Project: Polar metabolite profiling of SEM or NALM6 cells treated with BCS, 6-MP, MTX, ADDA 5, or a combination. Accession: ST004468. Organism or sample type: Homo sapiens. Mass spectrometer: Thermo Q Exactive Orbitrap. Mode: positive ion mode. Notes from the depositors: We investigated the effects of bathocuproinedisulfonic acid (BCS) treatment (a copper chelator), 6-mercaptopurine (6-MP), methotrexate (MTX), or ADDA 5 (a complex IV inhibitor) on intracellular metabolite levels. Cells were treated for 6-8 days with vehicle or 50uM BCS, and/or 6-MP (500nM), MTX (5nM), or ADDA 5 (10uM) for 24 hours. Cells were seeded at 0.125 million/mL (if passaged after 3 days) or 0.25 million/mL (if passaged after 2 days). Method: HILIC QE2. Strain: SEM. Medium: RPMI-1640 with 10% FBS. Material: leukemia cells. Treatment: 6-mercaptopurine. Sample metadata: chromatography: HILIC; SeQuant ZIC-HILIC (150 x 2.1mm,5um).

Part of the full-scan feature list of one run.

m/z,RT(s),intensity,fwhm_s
482.324,125,1.4e5,6
139.074,127,1.1e6,19
357.087,127,4.0e5,10
318.054,127,3.4e5,10
135.081,127,2.8e5,9
180.175,128,1.6e6,12
82.053,128,1.5e6,7
119.082,128,1.3e6,26
403.124,128,1.0e6,10
98.048,128,8.2e5,21
86.084,128,6.9e5,26
163.148,128,6.2e5,12
208.170,128,6.1e5,15
181.159,128,6.1e5,9
99.068,128,5.0e5,16
378.075,128,4.5e5,19
209.154,128,4.0e5,25
121.064,128,3.7e5,31
309.126,128,3.7e5,12
250.063,128,3.1e5,10
150.128,128,2.2e5,18
209.092,128,2.2e5,16
473.083,128,1.8e5,13
97.040,128,1.7e5,7
159.066,128,1.6e5,9
191.143,128,1.5e5,7
216.196,130,5.0e5,13
237.170,130,3.7e5,10
227.164,130,1.6e5,10
380.036,131,1.2e6,15
163.133,131,3.5e5,22
432.280,131,2.2e5,9
180.102,133,2.2e5,12
252.098,134,3.1e5,12
193.061,134,2.4e5,13
102.091,134,1.9e5,10
193.144,136,6.4e5,12
388.254,136,4.3e5,10
236.047,136,3.2e5,10
154.990,136,2.9e5,21
343.295,136,2.3e5,12
117.091,136,1.9e5,9
177.127,136,1.5e5,10
344.227,137,1.1e6,7
230.175,137,9.2e5,9
248.103,137,6.9e5,12
166.159,137,5.0e5,6
232.108,137,5.0e5,9
327.201,137,4.2e5,6
184.170,137,4.1e5,9
358.368,137,2.9e5,24
270.103,137,2.3e5,10
797.586,137,2.2e5,6
130.159,137,2.1e5,18
87.623,137,1.8e5,12
194.154,137,1.8e5,6
283.175,139,1.5e6,7
122.097,139,1.4e6,22
300.201,139,1.0e6,7
400.243,139,4.9e5,9
431.102,139,2.1e5,13
181.097,139,2.1e5,9
170.097,139,2.0e5,15
522.082,139,2.0e5,10
222.032,140,1.5e6,6
405.140,140,6.5e5,16
224.029,140,3.9e5,6
214.180,140,3.8e5,24
261.134,140,3.6e5,12
172.133,140,3.2e5,18
506.086,140,3.1e5,6
310.248,140,3.0e5,6
231.124,140,2.5e5,9
307.092,140,2.1e5,12
220.072,142,1.5e6,6
178.098,142,1.2e6,7
250.118,142,1.2e6,12
445.052,142,8.0e5,7
529.048,142,6.5e5,6
164.082,142,5.5e5,69
447.097,142,5.2e5,7
269.077,142,4.4e5,10
216.124,142,3.1e5,18
227.103,142,2.9e5,9
258.170,142,2.2e5,7
254.077,142,2.0e5,7
147.092,142,1.6e5,35
198.149,143,1.2e6,6
256.175,143,9.3e5,7
398.047,143,9.3e5,7
309.108,143,7.0e5,10
261.087,143,6.6e5,10
584.108,143,4.1e5,6
435.151,143,3.6e5,13
176.082,143,3.3e5,16
179.082,143,2.9e5,9
296.124,143,2.4e5,6
82.053,144,1.1e6,6
147.055,144,7.8e5,4
135.055,144,7.7e5,27
341.098,144,7.5e5,7
150.079,144,5.7e5,6
295.092,144,4.9e5,10
255.061,144,4.7e5,7
119.060,144,4.4e5,15
131.060,144,4.3e5,7
237.098,144,3.9e5,9
296.087,144,3.4e5,6
108.068,144,3.1e5,40
236.103,144,2.2e5,13
241.082,146,1.0e6,13
183.124,146,7.7e5,25
98.048,146,7.5e5,7
404.075,146,5.3e5,7
96.068,146,5.1e5,12
249.087,146,5.0e5,21
138.079,146,4.8e5,10
423.150,146,3.3e5,46
282.108,146,2.8e5,12
167.073,146,2.7e5,21
179.028,146,2.6e5,19
109.063,146,2.1e5,7
217.108,146,1.9e5,12
129.122,146,1.8e5,10
98.079,146,1.6e5,12
114.091,147,1.1e6,13
140.118,147,5.4e5,34
202.109,149,1.2e6,43
180.124,149,6.0e5,22
231.135,149,5.4e5,30
208.108,149,4.9e5,49
111.079,149,4.6e5,15
243.135,149,3.9e5,49
191.129,149,3.4e5,10
89.035,149,2.3e5,9
226.082,149,2.2e5,16
261.146,149,1.9e5,15
130.050,149,1.7e5,21
132.077,149,1.7e5,12
239.061,150,1.5e6,21
124.093,150,8.4e5,30
412.130,150,4.0e5,12
124.096,150,3.5e5,16
124.101,150,2.8e5,41
105.045,150,2.4e5,21
86.073,150,2.4e5,7
160.108,150,2.0e5,25
71.060,150,1.7e5,13
124.083,152,1.5e6,10
99.068,152,5.1e5,9
152.017,152,2.6e5,52
196.119,153,1.5e6,32
112.051,153,1.5e6,25
746.569,153,1.5e6,6
413.125,153,1.4e6,12
130.098,153,1.3e6,19
109.076,153,1.3e6,15
768.588,153,1.3e6,6
746.604,153,1.3e6,6
107.060,153,1.2e6,19
752.557,153,1.0e6,6
718.573,153,9.2e5,6
99.092,153,9.0e5,25
194.140,153,8.3e5,22
86.084,153,7.6e5,19
341.141,153,7.0e5,7
168.078,153,6.5e5,21
72.068,153,6.1e5,13
152.118,153,6.0e5,13
124.094,153,5.0e5,10
221.092,153,4.6e5,19
193.078,153,3.4e5,12
152.101,153,3.4e5,28
238.130,153,3.0e5,40
135.081,153,2.5e5,9
271.055,153,2.2e5,9
224.151,153,2.2e5,15
433.331,153,1.8e5,18
163.133,153,1.6e5,9
72.044,155,1.7e5,9
88.022,156,2.1e5,285
119.082,158,1.6e6,19
100.087,158,1.3e6,19
114.066,158,1.2e6,44
169.108,158,1.1e6,31
208.119,158,9.3e5,43
114.103,158,7.4e5,21
75.055,158,7.4e5,28
80.049,158,3.6e5,10
247.130,158,3.0e5,28
150.079,158,2.9e5,12
212.114,158,2.5e5,28
127.061,158,2.3e5,15
98.060,158,1.8e5,15
150.103,159,8.8e5,31
148.087,159,7.9e5,37
177.114,159,7.3e5,31
222.135,159,5.6e5,25
206.140,159,5.3e5,21
219.135,159,4.7e5,25
210.135,159,4.4e5,21
179.129,159,4.3e5,27
233.151,159,4.3e5,6
249.146,159,3.1e5,25
235.130,159,2.9e5,31
169.145,159,2.3e5,31
138.092,159,2.0e5,7
245.151,159,1.9e5,18
226.130,159,1.5e5,7
733.557,161,1.4e6,19
367.078,161,1.2e6,21
734.568,161,1.2e6,19
704.578,161,1.0e6,25
229.071,161,1.0e6,13
812.611,161,1.0e6,21
220.119,161,6.4e5,31
141.085,161,6.0e5,31
295.092,161,5.1e5,21
774.598,161,5.0e5,28
189.114,161,4.8e5,28
388.057,161,4.8e5,21
322.103,161,4.2e5,37
229.120,161,3.7e5,37
86.073,161,3.0e5,31
287.124,161,2.7e5,18
205.109,161,2.7e5,33
87.399,161,2.2e5,15
154.081,161,2.2e5,15
234.135,161,1.9e5,18
97.040,161,1.9e5,30
139.070,161,1.5e5,13
214.108,161,1.4e5,7
195.088,162,5.3e5,22
168.123,162,5.2e5,13
127.050,162,4.6e5,21
130.086,162,4.0e5,22
211.119,162,3.4e5,46
210.099,162,3.2e5,19
199.083,162,3.2e5,41
233.115,162,3.1e5,25
111.075,162,2.3e5,34
380.168,162,1.6e5,9
275.125,162,1.5e5,13
95.060,164,1.6e6,16
123.067,164,6.5e5,49
89.060,164,4.0e5,18
191.093,164,3.8e5,35
192.077,164,1.8e5,10
82.053,165,1.2e6,24
225.087,165,8.2e5,22
98.048,165,7.4e5,22
99.068,165,5.1e5,21
164.101,165,3.3e5,59
368.070,165,3.2e5,25
187.098,165,2.0e5,24
357.129,165,1.9e5,13
137.090,165,1.6e5,7
170.045,167,1.3e6,19
283.092,167,6.2e5,21
150.066,167,3.2e5,27
295.057,167,2.9e5,16
421.135,167,2.6e5,37
425.074,167,2.2e5,19
198.095,167,2.1e5,16
227.183,167,1.9e5,19
188.055,168,7.3e5,19
138.086,168,3.1e5,46
431.036,170,6.2e5,21
813.683,170,2.5e5,15
663.453,170,2.2e5,73
150.027,170,2.0e5,156
84.620,170,1.8e5,13
155.093,171,1.5e6,35
128.082,171,1.4e6,32
102.066,171,1.3e6,6
74.096,171,1.2e6,10
158.093,171,1.1e6,32
116.082,171,1.1e6,6
127.087,171,1.0e6,6
131.082,171,1.0e6,6
170.093,171,9.7e5,7
144.077,171,9.3e5,25
142.061,171,9.1e5,7
89.071,171,8.2e5,9
141.077,171,7.6e5,34
168.113,171,6.8e5,9
172.072,171,6.7e5,22
86.060,171,6.6e5,16
100.051,171,6.5e5,15
130.061,171,6.4e5,7
193.109,171,6.4e5,27
182.093,171,6.2e5,34
145.097,171,6.2e5,13
185.103,171,6.0e5,7
101.107,171,5.7e5,9
171.088,171,5.7e5,7
347.080,171,5.7e5,38
196.061,171,5.7e5,25
129.066,171,5.7e5,41
169.072,171,5.6e5,10
129.102,171,5.6e5,18
199.119,171,5.6e5,58
143.082,171,5.5e5,6
144.113,171,5.1e5,7
184.108,171,5.0e5,9
209.103,171,4.7e5,34
154.061,171,4.6e5,18
172.108,171,4.5e5,16
213.098,171,4.4e5,55
224.114,171,4.3e5,37
268.129,171,4.3e5,37
117.102,171,4.3e5,16
156.113,171,4.2e5,30
337.103,171,4.1e5,46
139.062,171,4.1e5,37
180.088,171,4.1e5,9
236.114,171,4.0e5,31
181.072,171,3.9e5,22
186.087,171,3.6e5,35
133.061,171,3.6e5,10
223.119,171,3.6e5,28
182.104,171,3.4e5,32
146.092,171,3.3e5,16
160.072,171,3.2e5,33
157.072,171,3.1e5,19
225.098,171,3.1e5,28
123.092,171,3.1e5,28
113.107,171,3.0e5,34
201.098,171,2.9e5,32
174.087,171,2.5e5,40
100.076,171,2.2e5,38
206.093,171,2.2e5,49
208.155,171,2.0e5,16
796.583,171,1.7e5,12
796.620,173,1.1e6,19
794.604,173,7.4e5,21
278.113,173,6.3e5,33
278.074,173,5.1e5,19
299.087,173,4.8e5,15
233.092,173,3.8e5,31
222.099,173,3.1e5,52
96.044,173,2.8e5,22
460.204,173,2.7e5,37
210.087,173,2.4e5,27
206.066,173,2.3e5,30
450.096,173,2.1e5,15
157.061,173,2.0e5,33
338.341,173,1.8e5,7
219.124,173,1.8e5,18
373.064,173,1.7e5,9
270.103,173,1.5e5,12
186.076,174,1.1e6,37
524.097,174,5.8e5,30
190.061,174,3.0e5,18
332.331,174,2.7e5,19
478.091,174,2.5e5,21
232.108,174,2.3e5,27
118.065,174,2.0e5,13
522.082,174,1.8e5,10
285.108,174,1.6e5,24
118.050,175,2.8e5,9
355.063,178,3.6e5,18
269.076,178,3.3e5,35
219.098,178,2.1e5,6
166.050,178,2.1e5,19
228.070,178,1.8e5,21
207.124,180,3.3e5,46
259.130,180,1.7e5,12
212.055,181,1.3e6,31
134.081,181,2.3e5,12
80.021,181,2.3e5,16
82.053,183,1.1e6,10
98.048,183,6.8e5,10
98.068,183,3.1e5,27
170.118,183,2.9e5,22
129.075,183,2.4e5,12
152.017,183,2.2e5,38
231.098,183,1.4e5,12
304.299,184,6.6e5,30
194.093,184,3.6e5,41
198.088,184,3.5e5,52
212.103,184,3.5e5,18
162.103,184,3.3e5,32
218.104,184,3.3e5,31
180.077,184,3.1e5,16
233.114,184,2.6e5,19
253.104,184,2.6e5,71
377.165,184,2.4e5,73
120.048,184,2.2e5,19
157.097,184,2.1e5,41
154.117,184,2.0e5,24
128.071,184,1.8e5,35
147.077,184,1.8e5,10
417.020,186,1.3e6,22
341.043,186,1.1e6,18
141.066,186,1.1e6,27
271.092,186,8.2e5,25
114.055,186,5.8e5,13
323.033,186,5.4e5,13
327.118,186,5.0e5,38
